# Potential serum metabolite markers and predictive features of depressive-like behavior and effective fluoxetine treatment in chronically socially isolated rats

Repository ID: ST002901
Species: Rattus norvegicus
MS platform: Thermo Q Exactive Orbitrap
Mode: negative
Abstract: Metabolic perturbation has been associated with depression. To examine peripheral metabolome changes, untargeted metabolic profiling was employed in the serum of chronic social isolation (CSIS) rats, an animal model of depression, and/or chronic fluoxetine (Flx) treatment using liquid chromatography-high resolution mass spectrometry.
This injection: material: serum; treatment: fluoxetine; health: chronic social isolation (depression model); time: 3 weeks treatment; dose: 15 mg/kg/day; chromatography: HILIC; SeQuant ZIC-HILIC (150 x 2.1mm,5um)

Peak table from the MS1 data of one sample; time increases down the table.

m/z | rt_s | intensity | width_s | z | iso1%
220.0830 | 482 | 1.6e5 | 10 | - | -
239.0775 | 482 | 1.5e5 | 17 | - | -
274.0025 | 482 | 9.8e4 | 17 | - | -
73.9707 | 482 | 8.0e4 | 40 | - | -
283.2630 | 482 | 5.6e4 | 13 | - | -
122.9771 | 482 | 5.4e4 | 17 | - | -
138.0319 | 482 | 4.4e4 | 13 | - | -
464.2788 | 482 | 3.8e4 | 20 | - | -
180.8795 | 482 | 3.5e4 | 17 | - | -
110.0261 | 482 | 3.4e4 | 10 | - | -
102.9499 | 482 | 2.9e4 | 69 | - | -
146.0292 | 482 | 2.3e4 | 47 | - | -
142.0519 | 482 | 2.3e4 | 20 | - | -
166.0155 | 482 | 1.7e4 | 27 | - | -
94.0054 | 482 | 1.3e4 | 20 | - | -
597.3047 | 485 | 4.1e5 | 10 | 1 | 22
231.9319 | 485 | 3.2e5 | 23 | - | -
450.2626 | 485 | 3.1e5 | 13 | - | -
265.0927 | 485 | 2.6e5 | 17 | 1 | 11
134.8662 | 485 | 2.4e5 | 17 | - | -
258.0565 | 485 | 2.0e5 | 17 | - | -
155.8752 | 485 | 1.2e5 | 24 | - | -
136.8643 | 485 | 1.2e5 | 17 | - | -
304.0133 | 485 | 9.7e4 | 13 | - | -
160.0413 | 485 | 7.1e4 | 10 | - | -
255.2327 | 485 | 6.9e4 | 13 | - | -
474.2620 | 485 | 5.9e4 | 10 | - | -
167.0028 | 485 | 5.7e4 | 13 | - | -
187.9426 | 485 | 4.9e4 | 23 | - | -
232.9317 | 485 | 4.2e4 | 17 | - | -
313.0928 | 485 | 3.7e4 | 13 | - | -
157.0153 | 485 | 2.5e4 | 27 | - | -
138.8613 | 485 | 2.1e4 | 17 | - | -
229.9527 | 485 | 2.0e4 | 17 | - | -
182.0468 | 485 | 1.8e4 | 24 | - | -
164.8919 | 485 | 1.7e4 | 17 | - | -
99.9268 | 485 | 1.4e4 | 23 | - | -
245.9473 | 485 | 1.2e4 | 13 | - | -
215.0334 | 489 | 3.5e5 | 14 | - | -
285.0615 | 489 | 3.1e5 | 10 | - | -
165.0790 | 489 | 1.6e5 | 10 | - | -
217.0302 | 489 | 1.3e5 | 14 | - | -
144.0313 | 489 | 1.1e5 | 17 | - | -
146.9397 | 489 | 9.9e4 | 79 | - | -
308.0776 | 489 | 7.7e4 | 17 | - | -
89.0195 | 489 | 7.5e4 | 14 | - | -
277.0735 | 489 | 5.0e4 | 10 | - | -
188.9499 | 489 | 3.8e4 | 37 | - | -
144.9604 | 489 | 2.6e4 | 30 | - | -
204.0305 | 489 | 2.3e4 | 20 | - | -
469.7808 | 489 | 2.1e4 | 20 | - | -
188.9338 | 489 | 1.7e4 | 37 | - | -
430.0314 | 489 | 1.5e4 | 23 | - | -
879.5956 | 492 | 1.5e5 | 10 | 1 | 80
635.2844 | 492 | 5.2e4 | 14 | - | -
852.5763 | 496 | 4.9e5 | 14 | 1 | 54
840.5763 | 496 | 1.8e5 | 14 | - | -
195.0517 | 496 | 7.1e4 | 17 | - | -
870.5867 | 499 | 1.1e5 | 13 | 1 | 52
812.5818 | 499 | 8.7e4 | 10 | 1 | 52
261.1242 | 499 | 7.7e4 | 13 | - | -
171.9477 | 499 | 5.0e4 | 10 | - | -
433.1139 | 499 | 3.8e4 | 13 | - | -
868.5705 | 499 | 3.7e4 | 13 | - | -
816.5763 | 502 | 2.7e5 | 13 | 1 | 51
244.1091 | 502 | 2.4e5 | 10 | - | -
800.5448 | 502 | 1.5e5 | 13 | 1 | 58
89.2882 | 502 | 1.0e5 | 10 | - | -
60.4759 | 502 | 7.7e4 | 13 | - | -
742.5388 | 502 | 5.4e4 | 10 | - | -
570.2836 | 502 | 2.1e4 | 20 | - | -
573.3032 | 502 | 2.1e4 | 17 | - | -
89.0376 | 502 | 1.7e4 | 30 | - | -
165.0566 | 502 | 1.2e4 | 40 | - | -
251.0773 | 502 | 1.1e4 | 17 | - | -
522.2837 | 506 | 3.3e5 | 16 | 1 | 27
788.5455 | 506 | 2.5e5 | 13 | 1 | 47
255.0723 | 506 | 2.3e5 | 19 | - | -
776.5453 | 506 | 2.3e5 | 16 | 1 | 55
184.0751 | 506 | 2.3e5 | 16 | - | -
310.0019 | 506 | 2.0e5 | 13 | - | -
238.0393 | 506 | 1.9e5 | 13 | - | -
790.5597 | 506 | 1.0e5 | 13 | 1 | 63
293.1506 | 506 | 8.8e4 | 16 | - | -
792.5326 | 506 | 5.7e4 | 16 | - | -
160.0448 | 506 | 2.8e4 | 26 | - | -
118.0060 | 506 | 1.9e4 | 56 | - | -
344.1349 | 509 | 5.0e5 | 13 | - | -
71.0139 | 509 | 4.9e5 | 13 | 1 | 5
92.0351 | 509 | 4.6e5 | 40 | - | -
238.1298 | 509 | 4.1e5 | 16 | - | -
75.0089 | 509 | 3.1e5 | 16 | - | -
846.5871 | 509 | 2.5e5 | 13 | 1 | 45
233.0781 | 509 | 2.4e5 | 13 | - | -
842.5554 | 509 | 1.7e5 | 20 | 1 | 46
790.5973 | 509 | 1.7e5 | 13 | - | -
524.2991 | 509 | 1.6e5 | 19 | 1 | 30
844.5701 | 509 | 9.6e4 | 16 | 1 | 55
792.5757 | 509 | 7.3e4 | 13 | - | -
816.5362 | 509 | 4.3e4 | 23 | 1 | 65
156.0677 | 509 | 1.1e4 | 33 | - | -
248.1139 | 512 | 2.9e5 | 10 | - | -
764.5814 | 512 | 2.9e5 | 10 | - | -
313.0563 | 512 | 2.7e5 | 13 | 1 | 11
144.1040 | 512 | 2.2e5 | 13 | - | -
188.0935 | 512 | 2.0e5 | 13 | - | -
299.0981 | 512 | 1.6e5 | 13 | - | -
858.5514 | 512 | 1.2e5 | 13 | - | -
178.8811 | 512 | 9.9e4 | 13 | - | -
225.5494 | 512 | 6.5e4 | 13 | - | -
155.8752 | 512 | 6.4e4 | 16 | - | -
886.5812 | 512 | 5.2e4 | 13 | - | -
193.0358 | 512 | 4.0e4 | 23 | - | -
194.0830 | 512 | 2.1e4 | 46 | - | -
84.9911 | 512 | 1.6e4 | 102 | - | -
129.0570 | 515 | 4.9e5 | 46 | - | -
315.0931 | 515 | 4.6e5 | 23 | 1 | 8
245.0433 | 515 | 4.6e5 | 9 | - | -
285.0825 | 515 | 4.1e5 | 13 | 1 | 10
143.0360 | 515 | 3.7e5 | 16 | - | -
132.8690 | 515 | 3.0e5 | 13 | - | -
310.1507 | 515 | 2.9e5 | 19 | - | -
239.0775 | 515 | 2.5e5 | 13 | - | -
220.0830 | 515 | 2.5e5 | 13 | - | -
272.0622 | 515 | 2.0e5 | 9 | - | -
157.0991 | 515 | 1.9e5 | 9 | - | -
335.0732 | 515 | 1.9e5 | 9 | - | -
131.0361 | 515 | 1.8e5 | 19 | - | -
134.8663 | 515 | 1.5e5 | 13 | - | -
293.1756 | 515 | 1.5e5 | 49 | - | -
247.0403 | 515 | 1.4e5 | 16 | - | -
144.0465 | 515 | 1.4e5 | 13 | - | -
182.9975 | 515 | 1.3e5 | 13 | - | -
345.1037 | 515 | 1.1e5 | 16 | - | -
306.9993 | 515 | 1.1e5 | 9 | - | -
560.2630 | 515 | 1.1e5 | 13 | - | -
73.0296 | 515 | 1.0e5 | 23 | - | -
277.0507 | 515 | 9.8e4 | 16 | - | -
267.0720 | 515 | 8.7e4 | 22 | - | -
874.5459 | 515 | 7.7e4 | 13 | - | -
457.2359 | 515 | 7.0e4 | 29 | - | -
131.0109 | 515 | 6.9e4 | 9 | - | -
308.9963 | 515 | 6.7e4 | 23 | - | -
135.0255 | 515 | 6.5e4 | 13 | - | -
162.8949 | 515 | 5.7e4 | 19 | - | -
181.0611 | 515 | 5.7e4 | 26 | - | -
172.0260 | 515 | 5.4e4 | 22 | - | -
130.9311 | 515 | 4.4e4 | 46 | - | -
262.1293 | 515 | 4.4e4 | 23 | - | -
163.0622 | 515 | 4.1e4 | 72 | - | -
131.0474 | 515 | 4.0e4 | 33 | - | -
191.0569 | 515 | 3.8e4 | 26 | - | -
125.0256 | 515 | 3.4e4 | 33 | - | -
78.9862 | 515 | 3.2e4 | 29 | - | -
221.0671 | 515 | 3.1e4 | 16 | - | -
232.0465 | 515 | 2.4e4 | 29 | - | -
126.0321 | 515 | 2.2e4 | 42 | - | -
83.0143 | 515 | 2.1e4 | 23 | - | -
100.0049 | 515 | 1.9e4 | 29 | - | -
172.0987 | 515 | 1.5e4 | 59 | - | -
311.1685 | 515 | 1.2e4 | 23 | - | -
195.0109 | 518 | 4.9e5 | 10 | - | -
147.0310 | 518 | 4.5e5 | 23 | 1 | 7
140.0113 | 518 | 4.4e5 | 10 | - | -
117.0206 | 518 | 4.2e5 | 23 | - | -
231.9318 | 518 | 3.7e5 | 19 | - | -
116.9298 | 518 | 1.8e5 | 16 | - | -
116.9084 | 518 | 1.5e5 | 39 | - | -
72.9932 | 518 | 7.6e4 | 26 | - | -
161.0101 | 518 | 6.9e4 | 16 | - | -
96.0099 | 518 | 6.2e4 | 26 | - | -
140.9873 | 518 | 5.9e4 | 33 | - | -
187.9425 | 518 | 5.9e4 | 19 | - | -
116.0365 | 518 | 5.7e4 | 16 | - | -
99.0096 | 518 | 5.4e4 | 19 | - | -
152.9873 | 518 | 4.4e4 | 16 | - | -
115.0049 | 518 | 4.3e4 | 56 | - | -
80.9172 | 518 | 4.3e4 | 19 | - | -
227.1407 | 518 | 4.2e4 | 23 | - | -
78.9191 | 518 | 3.9e4 | 16 | - | -
146.0469 | 518 | 3.5e4 | 56 | - | -
275.0203 | 518 | 3.4e4 | 13 | - | -
201.0234 | 518 | 2.6e4 | 26 | - | -
173.0826 | 518 | 2.5e4 | 66 | - | -
124.0082 | 518 | 2.2e4 | 29 | - | -
278.0176 | 518 | 1.5e4 | 19 | - | -
86.0001 | 522 | 1.9e5 | 33 | - | -
66.0097 | 522 | 7.7e4 | 26 | - | -
342.9571 | 522 | 5.9e4 | 23 | - | -
160.8978 | 522 | 5.0e4 | 16 | - | -
127.0161 | 522 | 3.3e4 | 19 | - | -
192.9294 | 522 | 2.7e4 | 73 | - | -
235.9262 | 522 | 2.6e4 | 32 | - | -
69.0094 | 522 | 1.7e4 | 26 | - | -
190.9292 | 525 | 2.5e5 | 39 | - | -
263.0630 | 525 | 1.1e5 | 13 | - | -
130.0602 | 525 | 3.5e4 | 109 | - | -
104.0445 | 525 | 3.1e4 | 142 | - | -
135.9720 | 525 | 2.9e4 | 13 | - | -
855.6597 | 528 | 3.8e5 | 13 | 1 | 48
276.0173 | 528 | 3.6e5 | 13 | - | -
236.1055 | 528 | 2.8e4 | 36 | - | -
118.0523 | 528 | 1.8e4 | 69 | - | -
75.0089 | 532 | 3.9e5 | 17 | - | -
137.1056 | 532 | 2.0e5 | 10 | - | -
829.6448 | 532 | 1.5e5 | 13 | - | -
190.1092 | 532 | 1.1e5 | 13 | - | -
843.6597 | 532 | 5.3e4 | 13 | - | -
171.9478 | 532 | 3.5e4 | 33 | - | -
128.9608 | 532 | 1.9e4 | 73 | - | -
775.5974 | 535 | 2.5e5 | 13 | - | -
773.5818 | 535 | 1.4e5 | 13 | - | -
831.6592 | 535 | 9.5e4 | 16 | 1 | 68
666.3994 | 535 | 2.7e4 | 13 | - | -
117.0569 | 538 | 3.3e5 | 178 | - | -
230.9970 | 538 | 2.1e5 | 13 | - | -
303.0579 | 538 | 1.7e5 | 10 | - | -
240.9791 | 538 | 9.5e4 | 23 | - | -
151.0408 | 538 | 8.8e4 | 16 | - | -
132.0314 | 538 | 7.8e4 | 23 | - | -
362.8750 | 538 | 2.4e4 | 36 | - | -
748.4263 | 541 | 2.5e5 | 13 | - | -
175.0366 | 541 | 1.1e5 | 16 | - | -
173.0098 | 541 | 8.1e4 | 30 | - | -
198.0235 | 541 | 6.2e4 | 59 | - | -
138.0320 | 541 | 4.4e4 | 39 | - | -
166.0152 | 541 | 2.7e4 | 42 | - | -
632.3572 | 545 | 3.0e5 | 10 | - | -
552.3084 | 545 | 7.7e4 | 16 | - | -
62.9293 | 548 | 4.9e5 | 13 | - | -
612.3876 | 548 | 4.4e5 | 13 | - | -
506.3250 | 548 | 4.3e5 | 17 | 1 | 28
266.0879 | 548 | 3.0e5 | 10 | - | -
583.3807 | 548 | 2.0e5 | 13 | - | -
610.3721 | 548 | 1.6e5 | 13 | - | -
283.2637 | 548 | 1.1e5 | 13 | - | -
89.0334 | 548 | 6.3e4 | 26 | - | -
227.0776 | 551 | 5.0e5 | 13 | - | -
608.3568 | 551 | 4.6e5 | 13 | - | -
62.8169 | 551 | 4.1e5 | 13 | - | -
256.0593 | 551 | 3.3e5 | 13 | - | -
124.0085 | 551 | 2.6e5 | 13 | - | -
562.3156 | 551 | 2.2e5 | 13 | - | -
552.3306 | 551 | 2.0e5 | 13 | - | -
494.3256 | 551 | 1.3e5 | 20 | - | -
62.9284 | 551 | 1.2e5 | 10 | - | -
258.0564 | 551 | 1.1e5 | 20 | - | -
60.0378 | 555 | 4.4e5 | 10 | - | -
132.8690 | 555 | 4.3e5 | 17 | - | -
544.3175 | 555 | 4.1e5 | 13 | 1 | 25
154.0586 | 555 | 4.0e5 | 17 | - | -
255.2327 | 555 | 2.9e5 | 17 | - | -
720.3940 | 555 | 2.6e5 | 17 | - | -
135.0859 | 555 | 2.3e5 | 10 | - | -
552.2853 | 555 | 6.4e4 | 13 | - | -
710.3654 | 558 | 4.2e5 | 17 | - | -
466.2933 | 558 | 3.5e5 | 10 | - | -
231.9318 | 558 | 3.2e5 | 17 | - | -
478.2933 | 558 | 3.0e5 | 13 | - | -
712.3629 | 558 | 1.4e5 | 13 | - | -
144.0312 | 558 | 1.0e5 | 16 | - | -
187.9425 | 558 | 6.5e4 | 13 | - | -
138.0207 | 558 | 3.4e4 | 59 | - | -
143.0723 | 558 | 2.5e4 | 20 | - | -
578.3014 | 561 | 5.2e5 | 23 | 1 | 32
89.0283 | 561 | 4.0e5 | 13 | 1 | 12
604.3252 | 561 | 3.2e5 | 10 | - | -
229.0486 | 561 | 2.6e5 | 13 | - | -
187.1096 | 561 | 2.0e5 | 10 | - | -
734.3653 | 561 | 1.2e5 | 13 | - | -
92.9755 | 561 | 2.6e4 | 79 | - | -
125.8744 | 565 | 4.9e5 | 20 | - | -
219.8457 | 565 | 3.9e5 | 13 | - | -
378.2412 | 565 | 3.1e5 | 20 | - | -
127.8715 | 565 | 3.0e5 | 16 | - | -
86.0001 | 565 | 2.3e5 | 20 | - | -
207.8375 | 565 | 2.0e5 | 29 | - | -
380.2569 | 565 | 1.1e5 | 16 | - | -
89.0348 | 565 | 5.5e4 | 20 | - | -
155.8752 | 565 | 5.2e4 | 36 | - | -
457.2354 | 565 | 3.6e4 | 13 | - | -
376.2253 | 565 | 3.5e4 | 30 | - | -
339.8975 | 568 | 4.8e5 | 13 | - | -
341.8942 | 568 | 4.5e5 | 13 | - | -
303.9208 | 568 | 3.8e5 | 13 | - | -
152.9873 | 568 | 2.3e5 | 13 | - | -
305.9178 | 568 | 2.2e5 | 26 | - | -
484.0420 | 568 | 1.1e5 | 19 | - | -
326.1242 | 568 | 6.1e4 | 16 | - | -
66.0097 | 571 | 8.6e4 | 36 | - | -
215.0504 | 574 | 4.8e5 | 16 | - | -
215.0035 | 574 | 3.2e5 | 16 | - | -
230.9976 | 574 | 2.6e5 | 19 | - | -
215.0596 | 574 | 1.9e5 | 19 | - | -
216.9443 | 574 | 1.8e5 | 19 | - | -
102.9578 | 574 | 1.1e5 | 19 | - | -
89.0222 | 577 | 4.8e5 | 56 | - | -
165.0411 | 577 | 3.3e5 | 16 | - | -
85.0299 | 577 | 2.9e5 | 13 | - | -
242.0520 | 577 | 2.4e5 | 36 | - | -
217.1147 | 577 | 2.3e5 | 13 | - | -
323.0361 | 577 | 2.2e5 | 16 | - | -
321.0388 | 577 | 1.9e5 | 26 | - | -
374.0419 | 577 | 1.9e5 | 16 | - | -
537.0463 | 577 | 1.9e5 | 16 | - | -
376.0390 | 577 | 1.8e5 | 13 | - | -
99.0097 | 577 | 1.4e5 | 23 | - | -
96.9230 | 577 | 1.1e5 | 42 | - | -
378.0361 | 577 | 9.3e4 | 16 | - | -
151.0411 | 577 | 7.7e4 | 29 | - | -
643.0519 | 577 | 7.5e4 | 22 | - | -
214.9984 | 581 | 3.5e5 | 19 | - | -
248.0338 | 581 | 3.2e5 | 19 | - | -
246.9916 | 581 | 2.9e5 | 13 | - | -
205.8402 | 581 | 2.6e5 | 29 | - | -
535.0487 | 581 | 2.3e5 | 16 | - | -
292.1402 | 581 | 2.2e5 | 29 | - | -
160.8358 | 581 | 1.7e5 | 29 | - | -
482.0452 | 581 | 1.7e5 | 19 | - | -
160.8499 | 581 | 1.6e5 | 23 | - | -
328.1167 | 581 | 1.3e5 | 32 | - | -
161.0228 | 581 | 8.3e4 | 26 | - | -
130.0885 | 584 | 3.2e5 | 36 | - | -
192.0520 | 584 | 2.9e5 | 13 | - | -
460.9924 | 587 | 4.4e5 | 23 | - | -
490.4891 | 587 | 2.5e5 | 19 | - | -
488.4922 | 587 | 2.5e5 | 19 | - | -
625.9933 | 587 | 2.2e5 | 19 | - | -
410.9843 | 587 | 2.0e5 | 19 | - | -
227.1044 | 587 | 1.7e5 | 13 | - | -
411.9831 | 587 | 1.7e5 | 19 | - | -
516.9903 | 587 | 1.4e5 | 19 | 3 | 49
487.4938 | 587 | 1.1e5 | 19 | - | -
730.0036 | 587 | 1.1e5 | 16 | - | -
541.4952 | 587 | 1.1e5 | 19 | - | -
514.9938 | 587 | 9.8e4 | 19 | - | -
193.0362 | 587 | 5.7e4 | 13 | - | -
360.9771 | 587 | 5.0e4 | 13 | - | -
461.9899 | 590 | 3.0e5 | 19 | - | -
597.4937 | 590 | 2.9e5 | 19 | 1 | 51
489.4907 | 590 | 2.9e5 | 16 | - | -
622.9976 | 590 | 2.7e5 | 19 | - | -
463.9875 | 590 | 2.6e5 | 19 | - | -
437.4856 | 590 | 2.2e5 | 19 | - | -
621.9995 | 590 | 2.1e5 | 19 | - | -
696.6638 | 590 | 1.5e5 | 13 | - | -
543.4918 | 590 | 1.4e5 | 16 | - | -
569.9939 | 590 | 1.2e5 | 13 | - | -
89.0306 | 590 | 1.1e5 | 32 | - | -
571.9923 | 590 | 8.7e4 | 16 | - | -
496.9933 | 590 | 8.7e4 | 13 | - | -
783.6732 | 590 | 7.9e4 | 13 | 3 | 133
326.4870 | 590 | 7.7e4 | 16 | - | -
343.1030 | 590 | 7.0e4 | 13 | - | -
732.0001 | 590 | 6.5e4 | 16 | - | -
623.9959 | 594 | 2.3e5 | 19 | - | -
695.9984 | 594 | 2.2e5 | 13 | - | -
694.0007 | 594 | 1.8e5 | 16 | - | -
498.3235 | 594 | 1.5e5 | 16 | - | -
435.4886 | 594 | 1.4e5 | 19 | - | -
621.0008 | 594 | 1.1e5 | 19 | - | -
697.3298 | 594 | 1.1e5 | 16 | - | -
570.9915 | 594 | 1.0e5 | 19 | - | -
426.9866 | 594 | 7.8e4 | 13 | - | -
327.4857 | 597 | 4.0e5 | 19 | - | -
331.4798 | 597 | 3.6e5 | 19 | - | -
357.9809 | 597 | 3.5e5 | 19 | - | -
358.9796 | 597 | 2.7e5 | 19 | - | -
695.3324 | 597 | 2.6e5 | 16 | - | -
595.4972 | 597 | 2.6e5 | 19 | - | -
694.6668 | 597 | 2.4e5 | 16 | - | -
383.4846 | 597 | 2.4e5 | 19 | - | -
491.4875 | 597 | 2.3e5 | 19 | - | -
332.4785 | 597 | 2.0e5 | 19 | - | -
497.6593 | 597 | 1.9e5 | 16 | - | -
293.0100 | 597 | 1.9e5 | 26 | - | -
783.0074 | 597 | 1.8e5 | 16 | 1 | 57
500.3214 | 597 | 1.5e5 | 16 | - | -
693.3361 | 597 | 1.5e5 | 19 | - | -
208.9354 | 597 | 1.3e5 | 13 | - | -
568.9951 | 597 | 1.2e5 | 16 | - | -
129.0682 | 597 | 1.2e5 | 19 | - | -
837.3420 | 597 | 1.0e5 | 13 | - | -
551.9929 | 597 | 8.7e4 | 13 | - | -
333.4765 | 597 | 8.5e4 | 16 | - | -
359.9784 | 597 | 6.6e4 | 13 | - | -
84.9517 | 600 | 3.5e5 | 25 | - | -
162.8327 | 600 | 3.1e5 | 22 | - | -
525.0341 | 600 | 2.9e5 | 19 | 1 | 25
349.0023 | 600 | 1.6e5 | 22 | - | -
199.0201 | 600 | 1.5e5 | 32 | - | -
110.9182 | 600 | 1.4e5 | 16 | - | -
159.8462 | 600 | 1.4e5 | 35 | - | -
302.9809 | 600 | 1.4e5 | 19 | - | -
168.8331 | 600 | 1.4e5 | 26 | - | -
434.4899 | 600 | 1.3e5 | 16 | - | -
385.4811 | 600 | 1.1e5 | 19 | - | -
445.3220 | 600 | 7.9e4 | 19 | - | -
197.0227 | 603 | 5.0e5 | 22 | - | -
125.8742 | 603 | 4.9e5 | 16 | - | -
